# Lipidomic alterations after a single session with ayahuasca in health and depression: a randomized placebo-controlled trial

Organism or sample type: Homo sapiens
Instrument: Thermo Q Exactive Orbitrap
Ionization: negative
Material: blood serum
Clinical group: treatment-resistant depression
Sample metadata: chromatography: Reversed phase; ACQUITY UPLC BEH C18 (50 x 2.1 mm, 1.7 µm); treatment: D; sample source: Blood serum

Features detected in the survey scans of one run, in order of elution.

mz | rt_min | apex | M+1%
161.0456 | 6.14 | 8.7e4 | -
361.1871 | 6.14 | 7.5e4 | -
157.0356 | 6.14 | 7.4e4 | -
309.2801 | 6.15 | 4.1e5 | 22
188.0354 | 6.15 | 1.1e5 | -
213.1136 | 6.15 | 8.7e4 | -
246.9943 | 6.16 | 8.7e4 | -
125.8999 | 6.16 | 8.4e4 | -
369.3012 | 6.16 | 8.3e4 | -
343.1764 | 6.16 | 7.3e4 | -
217.0866 | 6.17 | 1.3e5 | -
123.0565 | 6.17 | 7.5e4 | -
141.0625 | 6.18 | 1.2e5 | -
289.9087 | 6.18 | 1.2e5 | -
230.0281 | 6.20 | 8.0e4 | -
604.3626 | 6.21 | 1.4e5 | -
216.9890 | 6.21 | 1.4e5 | -
255.9489 | 6.22 | 1.2e5 | -
200.1738 | 6.22 | 9.5e4 | -
378.9850 | 6.22 | 7.6e4 | -
125.9001 | 6.23 | 1.1e5 | -
336.8939 | 6.23 | 9.3e4 | -
175.0976 | 6.23 | 8.5e4 | -
257.1031 | 6.23 | 7.3e4 | -
415.2339 | 6.23 | 7.3e4 | -
229.0446 | 6.25 | 8.3e4 | -
189.0074 | 6.25 | 7.9e4 | -
211.9314 | 6.25 | 7.5e4 | -
433.9553 | 6.26 | 9.4e4 | -
178.1238 | 6.26 | 7.8e4 | -
242.1762 | 6.27 | 2.0e5 | -
141.0615 | 6.27 | 1.4e5 | -
469.8854 | 6.27 | 1.3e5 | -
204.0265 | 6.27 | 1.1e5 | -
141.0123 | 6.28 | 2.2e5 | -
217.0893 | 6.28 | 1.3e5 | -
375.1662 | 6.28 | 7.6e4 | -
333.1557 | 6.28 | 7.3e4 | -
223.7983 | 6.30 | 9.2e4 | -
301.1657 | 6.30 | 8.0e4 | -
334.8968 | 6.31 | 1.9e5 | -
547.3116 | 6.31 | 1.1e5 | -
512.8383 | 6.31 | 1.0e5 | -
256.9195 | 6.33 | 1.1e5 | -
483.2633 | 6.35 | 9.4e4 | -
125.9001 | 6.36 | 1.0e5 | -
431.2285 | 6.38 | 8.0e4 | -
290.9060 | 6.39 | 7.9e4 | -
278.0008 | 6.41 | 2.8e5 | -
241.1808 | 6.42 | 8.8e4 | -
406.9360 | 6.42 | 7.3e4 | -
541.3234 | 6.43 | 9.4e4 | -
141.0114 | 6.44 | 2.4e5 | -
125.0432 | 6.44 | 8.5e4 | -
219.9991 | 6.44 | 7.4e4 | -
216.0045 | 6.46 | 1.1e5 | -
140.9729 | 6.47 | 1.1e5 | -
393.9050 | 6.48 | 1.1e5 | -
415.2337 | 6.48 | 8.4e4 | -
117.0558 | 6.48 | 7.6e4 | -
186.1137 | 6.49 | 1.0e5 | -
449.2037 | 6.49 | 9.6e4 | -
209.9690 | 6.51 | 3.5e5 | -
344.9990 | 6.51 | 8.5e4 | -
249.1496 | 6.51 | 7.6e4 | -
225.1134 | 6.52 | 8.4e4 | -
215.1653 | 6.54 | 7.6e4 | -
146.9719 | 6.55 | 1.1e5 | -
127.0765 | 6.55 | 8.2e4 | -
183.0331 | 6.55 | 7.4e4 | -
200.9452 | 6.58 | 1.4e5 | -
141.0621 | 6.58 | 1.4e5 | -
229.1080 | 6.58 | 7.6e4 | -
580.3621 | 6.59 | 1.0e5 | -
279.9181 | 6.62 | 1.3e5 | -
216.9185 | 6.62 | 1.2e5 | -
146.9597 | 6.62 | 1.1e5 | -
229.0447 | 6.62 | 7.9e4 | -
224.0233 | 6.63 | 1.0e5 | -
396.9831 | 6.64 | 1.2e5 | -
169.0170 | 6.67 | 8.1e4 | -
385.9706 | 6.68 | 1.2e5 | -
173.0455 | 6.68 | 8.1e4 | -
141.0115 | 6.70 | 2.7e5 | -
311.2958 | 6.70 | 1.0e5 | -
246.9942 | 6.70 | 9.9e4 | -
275.0265 | 6.70 | 9.0e4 | -
245.1031 | 6.72 | 7.7e4 | -
251.1482 | 6.72 | 7.4e4 | -
216.9890 | 6.73 | 1.2e5 | -
359.2079 | 6.73 | 9.7e4 | -
347.8783 | 6.73 | 9.4e4 | -
190.8946 | 6.75 | 1.3e5 | -
401.2183 | 6.75 | 7.9e4 | -
149.0095 | 6.76 | 8.0e4 | -
140.9129 | 6.78 | 1.1e5 | -
336.9520 | 6.79 | 8.5e4 | -
188.8976 | 6.80 | 1.9e5 | -
146.9720 | 6.80 | 1.1e5 | -
171.0663 | 6.80 | 7.8e4 | -
619.3001 | 6.83 | 1.0e5 | -
165.0408 | 6.84 | 8.8e4 | -
213.1135 | 6.84 | 7.4e4 | -
391.3159 | 6.84 | 7.4e4 | -
242.1762 | 6.86 | 2.2e5 | -
376.8914 | 6.86 | 7.9e4 | -
141.0631 | 6.87 | 8.0e4 | -
369.3009 | 6.89 | 7.9e4 | -
172.1061 | 6.89 | 7.6e4 | -
375.1662 | 6.89 | 7.3e4 | -
122.0329 | 6.90 | 8.7e4 | -
129.0194 | 6.90 | 8.3e4 | -
217.0870 | 6.91 | 1.2e5 | -
348.8757 | 6.95 | 1.8e5 | -
229.0447 | 6.95 | 7.3e4 | -
141.0116 | 6.96 | 2.3e5 | -
513.3032 | 6.97 | 9.9e4 | -
572.8047 | 6.97 | 8.2e4 | -
364.8892 | 6.98 | 4.5e5 | -
140.9723 | 6.98 | 1.2e5 | -
146.9596 | 6.98 | 1.1e5 | -
508.3567 | 6.98 | 8.4e4 | -
567.2247 | 7.00 | 1.2e5 | -
146.9720 | 7.00 | 1.1e5 | -
387.2028 | 7.00 | 1.0e5 | -
130.9922 | 7.01 | 1.4e5 | -
845.6104 | 7.01 | 8.4e4 | -
541.3349 | 7.01 | 7.5e4 | -
480.3097 | 7.02 | 1.5e5 | -
248.0801 | 7.02 | 1.0e5 | -
356.9771 | 7.02 | 7.6e4 | -
415.2337 | 7.02 | 7.4e4 | -
297.2800 | 7.03 | 1.6e5 | -
712.3360 | 7.03 | 1.2e5 | -
530.3017 | 7.05 | 1.6e5 | -
270.8986 | 7.05 | 1.2e5 | -
375.2025 | 7.05 | 8.5e4 | -
718.3522 | 7.05 | 7.8e4 | -
218.9633 | 7.05 | 7.6e4 | -
234.9758 | 7.05 | 7.5e4 | -
213.0157 | 7.06 | 7.3e4 | -
420.2967 | 7.07 | 7.7e4 | -
403.3065 | 7.08 | 3.9e5 | 28
548.2580 | 7.08 | 1.5e5 | -
145.0870 | 7.08 | 7.8e4 | -
369.3011 | 7.08 | 7.6e4 | -
227.0927 | 7.08 | 7.5e4 | -
372.8656 | 7.11 | 8.5e4 | -
161.0455 | 7.12 | 9.3e4 | -
125.0432 | 7.12 | 8.6e4 | -
396.2782 | 7.12 | 8.0e4 | -
141.0627 | 7.13 | 1.1e5 | -
217.0897 | 7.13 | 1.1e5 | -
287.9115 | 7.15 | 2.7e5 | -
116.0798 | 7.15 | 7.3e4 | -
217.1081 | 7.17 | 1.0e5 | -
532.9816 | 7.20 | 8.9e4 | -
259.1552 | 7.20 | 8.5e4 | -
845.6106 | 7.20 | 7.9e4 | -
274.9622 | 7.20 | 7.5e4 | -
141.0115 | 7.21 | 2.4e5 | -
148.9701 | 7.21 | 2.3e5 | -
197.9632 | 7.23 | 1.6e5 | -
662.3650 | 7.24 | 8.5e4 | -
234.9287 | 7.24 | 8.4e4 | -
366.8859 | 7.26 | 2.1e5 | -
445.2434 | 7.26 | 8.4e4 | -
178.0955 | 7.27 | 1.3e5 | -
146.9720 | 7.29 | 9.4e4 | -
624.2363 | 7.31 | 1.1e5 | -
146.9597 | 7.31 | 9.6e4 | -
117.0558 | 7.31 | 7.8e4 | -
295.9203 | 7.32 | 1.5e5 | -
474.8540 | 7.32 | 1.2e5 | -
269.0133 | 7.32 | 9.7e4 | -
597.2177 | 7.32 | 9.1e4 | -
371.8683 | 7.33 | 1.3e5 | -
169.0170 | 7.33 | 8.7e4 | -
213.0155 | 7.34 | 8.2e4 | -
141.0610 | 7.36 | 1.3e5 | -
125.0432 | 7.36 | 9.4e4 | -
209.9342 | 7.37 | 1.8e5 | -
111.0200 | 7.37 | 9.3e4 | -
686.5683 | 7.37 | 7.8e4 | -
407.2823 | 7.40 | 9.2e4 | -
301.1293 | 7.40 | 7.6e4 | -
593.2773 | 7.42 | 2.9e5 | -
496.3133 | 7.42 | 2.3e5 | -
227.0926 | 7.42 | 1.3e5 | -
331.1762 | 7.42 | 1.1e5 | -
157.9941 | 7.42 | 7.6e4 | -
513.3026 | 7.43 | 3.1e5 | 53
115.9207 | 7.43 | 2.2e5 | -
139.0071 | 7.43 | 1.7e5 | -
492.2470 | 7.43 | 1.5e5 | -
140.9862 | 7.43 | 1.3e5 | -
216.9184 | 7.43 | 1.3e5 | -
257.1397 | 7.43 | 1.3e5 | -
639.2646 | 7.43 | 1.2e5 | -
333.1559 | 7.43 | 1.1e5 | -
